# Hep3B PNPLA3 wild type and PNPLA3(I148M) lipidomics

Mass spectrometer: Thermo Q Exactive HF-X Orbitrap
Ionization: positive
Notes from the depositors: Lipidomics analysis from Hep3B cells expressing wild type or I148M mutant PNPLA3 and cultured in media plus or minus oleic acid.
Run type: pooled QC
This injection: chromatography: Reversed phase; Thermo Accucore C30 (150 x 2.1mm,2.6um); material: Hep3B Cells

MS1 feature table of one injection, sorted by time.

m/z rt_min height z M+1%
1337.8671 15.08 1.2e6 1 67
1354.8940 15.08 9.7e5 1 61
804.5902 15.09 7.1e6 1 51
1160.0021 15.11 3.7e6 1 76
607.4697 15.11 3.0e6 1 48
829.6827 15.11 1.0e6 1 53
1201.9915 15.11 9.4e5 1 74
772.2738 15.11 6.8e5 1 74
764.6403 15.11 6.2e5 1 65
1281.8408 15.13 2.6e6 1 83
1150.7829 15.13 1.3e6 1 72
1155.0467 15.13 1.1e6 1 94
369.3513 15.13 8.6e5 1 41
848.6146 15.13 8.4e5 1 76
663.4533 15.14 3.4e6 1 49
680.4809 15.14 2.0e6 1 59
330.2636 15.14 6.2e5 - -
605.6049 15.14 5.9e5 - -
1181.0629 15.16 5.7e6 1 81
1228.0085 15.16 1.1e6 1 86
1090.7599 15.16 9.9e5 1 57
595.5295 15.17 3.3e6 1 40
1125.7982 15.17 3.0e6 1 67
604.6013 15.17 9.2e5 - -
688.5870 15.19 3.6e6 1 47
1130.7529 15.19 1.7e6 1 65
679.4817 15.19 1.3e6 - -
676.5876 15.19 5.9e5 - -
556.4416 15.20 1.2e6 - -
1254.0232 15.20 1.1e6 1 79
367.3205 15.20 9.6e5 - -
265.2524 15.22 2.2e6 1 15
705.4972 15.23 1.6e6 1 60
643.3157 15.23 9.7e5 - -
1302.0229 15.23 6.0e5 - -
337.4696 15.23 5.6e5 - -
1280.0388 15.25 1.6e6 1 113
711.5140 15.25 1.5e6 1 36
633.8797 15.25 1.1e6 - -
512.4156 15.25 1.0e6 - -
704.5578 15.25 7.1e5 1 52
703.6549 15.25 7.0e5 - -
890.6630 15.26 1.1e6 - -
770.6514 15.26 9.6e5 1 42
694.5980 15.26 9.5e5 1 48
672.5256 15.26 9.2e5 - -
723.5103 15.26 8.1e5 - -
689.5209 15.26 7.4e5 - -
1001.9054 15.26 6.6e5 - -
391.2838 15.26 5.8e5 - -
850.6301 15.26 5.5e5 1 64
798.6002 15.28 7.0e6 1 50
972.7341 15.28 3.3e6 1 63
361.2734 15.28 2.7e6 1 26
1283.1120 15.28 2.2e6 1 101
846.6375 15.28 2.0e6 1 55
627.5328 15.28 1.3e6 1 37
287.2367 15.28 1.2e6 - -
668.6170 15.28 1.1e6 - -
269.2262 15.28 6.4e5 - -
824.6153 15.29 6.5e6 1 47
1288.0649 15.29 5.0e6 1 78
828.6473 15.29 3.1e6 1 50
311.2578 15.29 7.1e5 - -
715.6052 15.29 5.7e5 - -
683.5009 15.31 7.5e6 1 43
730.5742 15.31 3.3e6 1 43
274.2738 15.31 3.3e6 - -
552.5712 15.31 2.7e6 1 35
836.6154 15.31 2.0e6 1 57
537.5354 15.31 1.0e6 1 50
1312.0647 15.31 7.0e5 1 102
1262.0479 15.31 6.1e5 1 73
826.6795 15.32 3.2e6 1 49
825.6864 15.32 2.0e6 - -
808.6663 15.32 1.1e6 1 67
892.6778 15.34 7.7e5 - -
988.7293 15.34 7.3e5 1 58
802.6320 15.35 7.6e6 1 52
688.5872 15.35 2.3e6 - -
217.1046 15.35 5.8e5 - -
693.5432 15.37 2.0e6 1 44
709.5174 15.37 8.7e5 1 55
822.5999 15.38 1.0e6 1 46
1027.9122 15.41 1.2e6 1 85
708.6091 15.41 9.9e5 - -
749.6065 15.41 9.4e5 1 57
744.6481 15.41 8.5e5 - -
866.6628 15.46 1.7e6 - -
352.2455 15.46 7.3e5 - -
669.5429 15.48 2.8e6 1 47
1134.7873 15.48 2.7e6 1 63
946.7187 15.48 1.6e6 1 56
811.6038 15.48 1.1e6 - -
685.5176 15.48 9.2e5 1 40
802.5726 15.48 6.2e5 1 44
1151.8134 15.48 6.1e5 1 68
1156.7695 15.48 6.0e5 1 77
664.5875 15.49 2.3e6 - -
772.6203 15.49 2.0e6 - -
